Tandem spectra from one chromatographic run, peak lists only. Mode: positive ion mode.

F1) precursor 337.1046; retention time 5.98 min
113.058 57
119.091 102
130.985 57
149.014 104
159.010 73
175.108 66
184.953 73
188.021 97
197.022 100
226.962 57
235.116 83
235.136 59
245.071 95
246.143 69
257.934 111
264.946 83
277.147 59
280.979 95
292.137 107
293.090 109
295.085 81
297.055 73
317.126 64
317.213 118
322.967 90
331.205 73
335.146 83
337.105 1000

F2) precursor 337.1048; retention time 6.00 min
139.009 115
160.083 139
162.971 115
163.067 108
181.938 121
224.843 139
228.976 136
232.928 158
237.038 108
237.105 84
242.039 71
244.967 81
253.028 87
255.020 102
263.038 115
284.945 102
292.943 118
295.081 99
295.202 133
301.176 87
313.207 121
316.925 90
317.197 90
329.063 77
333.952 81
335.088 93
335.191 118
337.106 1000

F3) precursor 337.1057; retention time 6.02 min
123.042 152
129.050 114
129.964 88
141.994 90
155.014 100
166.937 88
186.092 81
219.019 112
254.015 107
255.066 83
258.009 133
264.018 126
264.045 102
274.869 81
274.996 81
275.911 78
277.083 78
284.939 104
295.181 112
308.997 90
309.110 78
310.883 100
314.204 86
315.108 119
330.157 95
331.214 152
335.219 145
337.108 1000

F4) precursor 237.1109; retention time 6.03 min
82.044 666
88.952 555
98.989 365
119.088 555
123.029 524
128.989 413
151.109 666
153.953 746
163.146 476
167.968 698
177.066 254
177.093 714
177.958 381
183.914 1000
184.907 460
190.988 619
196.952 524
214.011 301
231.992 635
237.107 936

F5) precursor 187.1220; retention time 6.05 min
81.074 88
84.940 76
97.994 86
104.891 81
113.063 110
113.964 88
116.928 64
118.974 103
128.954 98
128.987 147
135.991 81
136.954 66
138.068 95
144.992 95
145.019 147
145.948 95
146.984 137
154.075 105
157.070 112
163.116 337
163.946 284
164.065 103
164.125 105
165.051 73
165.961 59
181.126 132
181.950 149
187.122 1000

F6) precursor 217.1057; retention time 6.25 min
123.081 145
126.985 164
127.937 140
128.948 140
128.984 193
131.027 203
137.072 174
146.998 150
149.013 188
165.010 498
171.128 130
174.992 140
175.950 203
177.009 372
183.102 155
186.102 111
192.938 155
192.998 324
193.022 242
195.019 217
198.062 174
199.132 208
202.028 184
217.107 1000

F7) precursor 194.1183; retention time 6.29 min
84.011 134
98.990 59
107.051 105
107.961 203
109.965 141
111.119 124
116.998 85
126.967 108
135.043 75
136.049 134
136.124 147
141.971 131
145.992 134
149.013 245
151.949 108
153.950 131
153.973 56
156.958 157
164.986 186
169.970 150
173.006 118
175.034 82
179.104 124
194.121 1000

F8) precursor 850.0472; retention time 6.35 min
154.994 49
173.025 57
181.095 37
211.133 41
227.930 48
236.959 38
245.954 39
246.927 36
294.885 36
307.983 48
318.991 39
367.996 36
381.945 40
383.941 36
451.940 82
474.858 39
603.967 36
655.979 44
675.981 77
680.027 40
684.823 46
688.674 37
708.071 42
740.184 39
760.424 48
808.007 1000
809.002 171
850.055 128

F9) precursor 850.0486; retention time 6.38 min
86.096 57
123.044 50
152.073 47
202.932 50
215.060 44
232.944 45
237.058 54
243.942 45
245.947 48
245.993 54
248.915 57
317.938 107
329.982 66
338.950 48
385.069 54
449.969 80
548.945 67
563.984 71
580.676 56
635.393 45
654.491 49
656.001 62
675.969 101
731.246 57
808.000 1000
809.013 79
835.987 45
850.041 168

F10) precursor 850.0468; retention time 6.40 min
177.979 45
188.948 53
228.907 57
246.926 72
247.929 48
248.923 60
251.132 61
288.794 48
289.021 67
300.976 61
357.952 47
392.939 55
454.968 81
490.874 53
582.019 55
617.841 48
638.999 47
675.989 159
700.118 59
735.156 56
737.410 49
774.940 65
807.843 51
808.005 1000
808.997 166
810.009 76
831.002 47
850.053 262

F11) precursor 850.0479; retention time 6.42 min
84.044 45
84.077 50
156.964 40
165.025 56
224.907 40
227.928 89
228.907 172
245.995 52
309.133 39
381.042 40
400.977 67
442.883 42
449.962 42
451.956 39
452.532 39
543.956 52
556.860 62
563.986 47
583.983 51
616.184 46
675.971 65
681.872 40
695.976 97
710.836 44
807.909 55
808.001 1000
809.006 231
850.051 202

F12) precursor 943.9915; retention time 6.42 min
80.949 135
170.898 152
181.062 161
212.098 139
239.134 143
264.272 135
310.075 200
380.013 135
407.931 143
416.988 156
419.403 139
424.915 139
505.928 135
579.058 161
605.882 143
650.381 161
678.918 135
701.699 135
740.862 156
742.343 191
755.091 170
791.969 152
846.433 139
852.868 165
870.544 152
899.995 130
918.930 148
943.996 1000

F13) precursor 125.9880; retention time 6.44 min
79.020 139
84.960 1000
85.966 98
111.032 103
115.028 111
118.974 87

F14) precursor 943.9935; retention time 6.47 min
104.107 209
167.969 139
199.859 127
200.067 135
235.045 148
358.231 115
384.934 123
417.110 123
421.409 115
427.921 119
435.970 131
436.998 127
445.399 139
458.890 135
476.267 119
482.910 119
484.925 164
507.966 156
565.100 131
671.346 143
677.607 164
680.397 234
755.969 131
776.962 139
805.882 139
866.166 115
931.449 131
943.989 1000

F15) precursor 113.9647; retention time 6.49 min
81.997 407
83.062 155
88.023 212
90.949 292
91.003 226
96.080 150
100.010 288
108.957 146
113.965 1000

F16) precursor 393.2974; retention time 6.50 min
127.061 74
140.990 55
170.880 90
176.911 61
179.023 72
181.078 148
184.088 74
203.061 74
229.921 63
234.161 72
243.220 70
248.960 59
248.989 70
264.993 72
278.973 83
279.971 79
280.987 65
282.100 118
295.000 83
309.007 55
320.057 94
354.713 65
368.006 70
368.353 68
373.946 72
376.831 74
380.913 76
393.297 1000

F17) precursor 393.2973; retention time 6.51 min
95.015 161
113.133 132
160.986 140
170.074 107
175.030 144
183.051 103
194.926 111
233.057 202
241.082 169
258.946 111
269.070 119
277.080 123
280.072 107
293.140 148
297.023 193
307.750 115
313.857 140
315.840 119
316.045 161
318.936 189
323.149 161
337.103 235
350.981 177
354.076 152
369.013 206
375.157 185
384.156 144
393.293 1000

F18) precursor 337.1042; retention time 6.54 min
82.945 74
114.926 74
160.992 69
179.995 69
180.065 86
180.843 81
191.003 56
197.983 76
209.093 86
213.035 61
215.013 88
223.072 88
238.951 81
244.905 103
247.062 88
256.003 71
271.164 98
276.046 103
278.172 71
283.125 83
294.134 59
296.203 61
299.027 69
299.941 59
327.055 66
330.204 56
335.221 208
337.105 1000

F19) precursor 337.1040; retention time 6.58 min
84.056 58
99.084 69
142.948 51
143.093 74
162.016 60
163.115 58
168.979 54
169.982 65
172.966 57
184.096 52
209.077 71
218.957 54
225.031 60
230.961 77
232.039 63
244.054 60
244.998 52
252.990 52
267.087 58
273.138 60
276.016 63
276.772 57
308.158 52
308.896 55
332.925 75
335.131 63
335.214 112
337.104 1000

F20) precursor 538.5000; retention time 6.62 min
97.064 141
157.023 129
171.062 137
178.901 157
228.944 133
229.928 220
233.013 149
237.122 145
258.844 133
260.973 133
263.091 137
264.824 157
320.938 188
324.966 137
337.106 153
347.990 204
357.086 137
360.957 137
413.699 204
473.171 165
478.089 173
480.881 145
491.133 137
498.490 490
501.188 145
506.575 177
507.496 1000
509.997 294

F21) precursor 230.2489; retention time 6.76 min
84.960 123
85.032 37
99.082 66
102.968 72
110.968 57
115.041 84
116.976 55
119.003 47
146.960 140
162.009 45
168.035 18
172.140 47
175.153 57
181.014 71
186.983 57
187.033 59
188.854 59
189.046 29
194.994 103
195.119 54
207.018 27
207.960 45
208.890 20
212.234 30
224.045 57
227.952 67
230.251 1000

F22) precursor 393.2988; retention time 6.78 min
116.984 647
120.995 706
125.049 588
149.026 706
167.000 529
169.021 922
184.069 745
184.897 686
214.896 569
246.949 549
249.148 981
256.989 549
267.008 608
277.100 765
282.941 667
307.003 706
312.955 627
314.931 588
320.974 608
326.080 1000
327.976 941
333.192 647
338.990 686
345.011 745
349.216 882
353.001 647
371.141 588
376.061 549

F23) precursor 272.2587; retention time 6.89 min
86.067 58
118.085 178
130.889 236
136.930 149
140.997 192
141.092 130
161.009 91
167.113 192
190.850 67
190.968 96
191.027 135
192.026 168
195.099 139
203.117 58
205.075 135
213.110 245
215.092 178
219.151 149
224.081 231
230.178 183
231.096 139
235.136 101
246.987 226
254.245 1000
255.254 346
255.983 67
256.173 149
272.257 827

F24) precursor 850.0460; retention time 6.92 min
227.932 52
247.931 39
254.978 44
267.997 47
268.883 37
271.939 40
275.072 37
297.934 63
299.943 46
319.933 123
339.947 38
397.027 38
411.951 44
451.951 61
456.937 46
468.870 43
510.959 45
530.899 38
563.962 51
655.979 45
675.996 94
682.346 41
791.130 39
807.999 1000
809.011 95
809.982 38
832.967 38
850.049 165

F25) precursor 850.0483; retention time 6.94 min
86.100 66
92.031 75
135.002 56
165.942 64
174.975 69
175.989 59
176.991 57
227.925 123
245.947 54
246.867 73
246.919 63
248.914 100
285.968 66
299.946 85
339.943 70
355.957 67
431.951 59
543.958 98
612.507 56
655.973 72
675.978 64
676.976 72
744.943 61
789.965 73
795.742 67
807.999 1000
809.005 168
850.045 114

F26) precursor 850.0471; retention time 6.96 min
175.986 41
216.960 51
236.958 41
245.939 39
248.918 97
279.965 38
289.942 40
299.924 53
320.919 38
328.969 48
378.996 38
419.992 43
520.656 40
523.961 38
524.968 40
538.951 39
550.927 47
662.014 54
675.982 61
676.773 38
695.977 47
700.707 40
747.444 42
759.894 46
764.958 41
808.003 1000
809.010 111
850.053 161

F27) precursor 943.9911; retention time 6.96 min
140.894 159
150.928 196
185.077 145
295.106 145
297.136 131
328.957 178
335.857 220
337.116 154
339.100 140
354.868 229
468.825 154
476.874 150
564.112 135
600.891 131
604.816 131
659.750 145
688.731 182
690.915 126
702.206 182
742.107 135
759.900 154
781.443 131
819.002 140
820.759 159
827.805 150
874.827 154
882.492 173
943.995 1000

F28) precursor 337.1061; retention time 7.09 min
77.008 91
110.975 78
118.060 120
123.044 76
125.034 78
128.971 103
131.003 125
144.044 108
149.058 88
165.089 86
179.104 76
189.089 91
192.983 91
193.043 76
203.031 88
203.948 88
246.905 86
247.087 76
248.919 110
267.125 91
269.989 76
283.926 81
289.876 81
313.733 105
320.965 81
321.059 100
335.305 78
337.101 1000

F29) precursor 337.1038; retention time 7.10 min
149.012 732
164.938 750
167.864 411
181.083 375
208.885 411
212.009 536
215.067 714
226.009 607
240.930 553
242.142 411
249.204 714
253.116 428
255.038 589
263.167 500
276.876 375
276.966 232
278.988 1000
302.856 446
319.089 643
335.179 750

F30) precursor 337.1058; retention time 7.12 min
123.083 119
139.003 116
150.903 96
166.981 116
169.031 86
175.041 102
188.038 125
192.995 145
203.924 89
216.874 102
241.034 69
244.906 76
246.918 69
249.034 142
269.124 99
276.077 122
276.965 99
277.129 92
278.969 83
294.938 76
301.130 89
306.897 92
319.999 116
323.058 122
325.030 182
335.158 106
335.217 185
337.104 1000

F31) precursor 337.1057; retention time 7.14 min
113.997 98
117.073 126
119.001 107
124.993 73
147.001 104
149.012 126
168.977 63
169.984 88
194.857 139
195.966 91
198.891 95
206.186 47
206.221 50
213.964 104
218.867 76
220.874 73
231.093 117
238.992 66
244.920 76
246.922 151
279.160 110
295.139 101
302.966 50
303.145 104
305.083 76
311.905 66
335.190 76
337.105 1000

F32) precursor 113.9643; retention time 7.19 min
82.050 162
86.995 33
90.949 374
91.001 344
91.953 135
95.049 99
95.093 85
102.011 102
104.032 154
108.958 66
113.965 1000

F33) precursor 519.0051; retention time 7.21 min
164.922 78
174.133 124
201.167 80
204.903 80
209.084 114
219.016 121
222.129 103
236.960 83
291.061 90
294.873 83
343.146 78
361.158 80
378.955 140
387.715 119
401.227 158
425.652 103
431.123 90
436.868 88
438.950 88
439.050 119
442.493 137
449.973 80
454.984 127
480.280 85
498.496 1000
507.488 243
509.007 93
517.179 85

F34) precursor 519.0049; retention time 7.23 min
184.075 186
223.931 221
229.919 201
236.878 211
242.899 167
264.955 181
303.088 191
305.052 172
314.854 186
314.961 279
319.977 289
337.255 211
368.866 147
385.464 172
388.112 167
414.052 181
425.255 167
431.017 181
435.860 177
438.136 167
465.021 186
475.961 172
482.939 206
498.490 1000
498.988 225
507.501 338
509.298 167
509.474 162

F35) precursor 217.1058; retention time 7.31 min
98.104 52
111.118 152
113.096 48
129.075 160
132.930 144
133.930 296
135.928 328
136.935 148
148.040 152
157.031 136
157.895 116
170.162 144
174.961 96
174.990 120
190.119 140
194.988 132
204.002 140
217.103 1000

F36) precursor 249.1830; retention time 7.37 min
80.949 141
109.065 100
109.102 56
116.998 102
127.076 64
128.986 69
131.003 141
153.094 84
156.950 72
158.927 74
173.013 82
184.990 100
191.070 84
193.093 87
194.950 115
208.894 107
208.968 177
210.230 56
210.786 64
210.922 43
215.021 59
220.967 46
221.039 123
228.142 79
231.100 84
234.930 153
241.037 64
249.183 1000

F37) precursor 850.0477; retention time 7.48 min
163.016 65
182.088 59
197.083 55
212.849 62
243.940 78
246.934 52
247.010 61
248.917 95
271.008 55
289.249 53
338.950 50
339.943 56
372.918 53
440.005 71
451.955 98
480.987 71
543.966 53
561.975 59
581.964 62
584.966 73
608.109 55
647.120 62
660.542 55
675.986 339
761.164 55
808.003 1000
809.017 249
850.047 196

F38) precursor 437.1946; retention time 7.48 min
135.006 100
175.034 80
193.062 95
205.966 85
209.030 78
259.857 83
263.010 105
279.120 83
285.051 130
317.020 110
322.164 90
341.024 140
356.056 75
363.014 78
371.819 75
380.048 105
383.047 75
390.983 83
393.295 75
394.270 98
417.158 103
418.254 90
419.130 78
429.033 83
435.058 80
435.102 98
435.266 75
437.198 1000

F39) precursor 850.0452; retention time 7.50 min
182.972 49
210.921 47
227.927 90
228.920 78
234.956 65
236.961 47
266.009 47
317.948 49
368.760 45
418.275 47
421.048 47
470.784 64
471.955 47
473.197 46
510.835 47
515.418 56
543.947 66
616.167 49
648.826 44
674.604 44
676.005 59
682.438 47
723.203 44
807.997 1000
809.006 357
810.004 109
828.549 44
850.042 124

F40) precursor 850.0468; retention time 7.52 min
155.983 72
187.941 48
211.943 47
216.950 47
242.935 75
256.961 47
266.935 49
318.045 51
340.800 56
354.962 48
357.958 89
368.731 56
374.256 86
476.909 75
507.286 55
519.715 51
543.957 69
563.961 82
603.066 52
626.608 62
661.324 51
675.969 131
676.959 59
685.014 52
807.832 49
807.992 1000
809.003 244
850.036 106

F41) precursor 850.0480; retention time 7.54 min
154.999 66
155.983 40
164.960 59
169.047 38
236.960 102
237.975 39
245.934 49
248.918 38
282.934 44
285.130 38
317.937 51
320.920 56
358.932 40
372.902 47
398.909 39
436.928 46
543.956 48
564.186 48
641.937 57
675.975 53
679.979 38
694.018 40
698.470 40
732.310 41
808.003 1000
809.002 103
809.046 104
850.049 158

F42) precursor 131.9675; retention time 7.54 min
80.933 76
80.991 239
81.940 86
86.098 1000
90.904 449
95.865 58
99.003 147
100.991 110
102.994 95
103.959 162
104.015 104
108.916 55
121.969 483
122.019 214
122.970 385
131.965 242

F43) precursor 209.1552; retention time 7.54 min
95.086 108
105.069 84
109.106 81
111.138 90
111.995 123
123.116 105
125.987 378
143.998 207
148.040 120
150.098 45
151.035 105
151.152 72
155.884 114
156.970 138
157.016 141
162.010 96
163.996 93
179.021 48
179.106 108
187.030 120
188.022 99
194.128 96
199.113 129
209.154 1000

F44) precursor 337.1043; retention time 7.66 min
98.979 178
107.086 116
121.063 105
130.085 138
137.062 156
149.942 113
171.078 189
175.114 167
177.017 116
177.085 149
179.084 127
188.037 98
193.003 87
193.081 156
215.129 124
217.991 98
220.858 127
224.913 98
239.079 116
249.011 102
263.018 113
268.853 156
274.246 138
295.995 153
303.313 116
310.924 113
335.224 120
337.104 1000

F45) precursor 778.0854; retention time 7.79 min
125.035 172
131.003 155
140.071 151
152.985 159
184.071 188
243.947 138
266.955 151
285.024 159
310.868 201
326.968 184
358.850 163
438.946 172
470.725 159
530.708 180
546.842 197
549.670 159
550.013 159
567.897 155
581.026 142
615.092 142
660.123 167
690.389 146
693.993 1000
734.235 138
735.098 213
735.864 138
736.036 268
736.090 201

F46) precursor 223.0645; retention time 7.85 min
84.961 314
97.968 160
128.969 192
131.002 128
137.096 199
140.987 237
141.929 224
141.960 218
143.887 263
145.965 199
154.947 96
156.980 205
157.963 244
159.969 519
160.924 173
162.977 244
164.072 167
173.989 250
177.958 96
180.957 173
194.001 147
196.979 417
200.974 539
204.996 186
207.035 891
210.013 289
223.065 1000

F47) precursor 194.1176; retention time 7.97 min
81.070 1000
83.023 594
89.062 377
107.960 841
108.962 609
123.079 449
128.987 275
135.004 565
135.047 928
136.045 507
140.951 507
151.117 638
152.934 406
157.014 536
159.085 391
167.078 420
169.961 333
170.979 580
179.007 638
185.015 304
185.127 420

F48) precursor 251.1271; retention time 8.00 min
84.961 188
98.070 163
111.080 208
142.027 198
149.995 109
150.099 168
163.070 178
191.111 158
191.183 203
207.002 153
208.953 134
223.132 168
228.058 124
228.915 158
235.215 178
238.986 208
239.981 144
245.068 124
245.960 54
251.126 1000

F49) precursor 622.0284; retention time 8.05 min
125.992 17
170.968 11
185.949 12
208.967 11
212.917 29
228.909 14
245.940 19
246.923 15
248.915 16
250.914 15
254.927 14
274.932 36
287.946 14
288.931 13
289.948 32
311.951 14
331.959 16
353.955 10
391.974 12
393.970 18
413.977 15
415.972 12
455.995 14
475.991 22
540.005 106
541.007 15
558.021 28
622.028 1000

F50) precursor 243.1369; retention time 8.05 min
83.051 54
111.107 56
126.988 106
132.987 54
147.121 67
150.971 56
155.009 73
162.972 42
168.059 69
172.962 104
188.066 73
190.965 58
199.000 62
203.107 71
215.033 92
243.135 1000

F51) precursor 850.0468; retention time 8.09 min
93.074 38
184.076 81
203.054 37
209.934 31
230.975 43
235.052 40
319.934 41
320.917 37
339.937 55
371.064 33
402.795 33
411.942 55
419.998 34
431.957 68
451.953 46
470.793 31
471.957 37
523.960 31
543.958 58
568.527 46
675.994 113
725.209 39
751.539 41
794.105 31
808.001 1000
808.998 299
811.010 48
850.041 48

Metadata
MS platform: maXis 4G
Study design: Plasma from portal vein and peripheral blood of germ-free and specific-pathogen-free mice was profiled to see how the gut microbiota shapes circulating metabolites such as bile acids. Each sample was run undiluted and at 10x dilution.
Run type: blank
Dataset: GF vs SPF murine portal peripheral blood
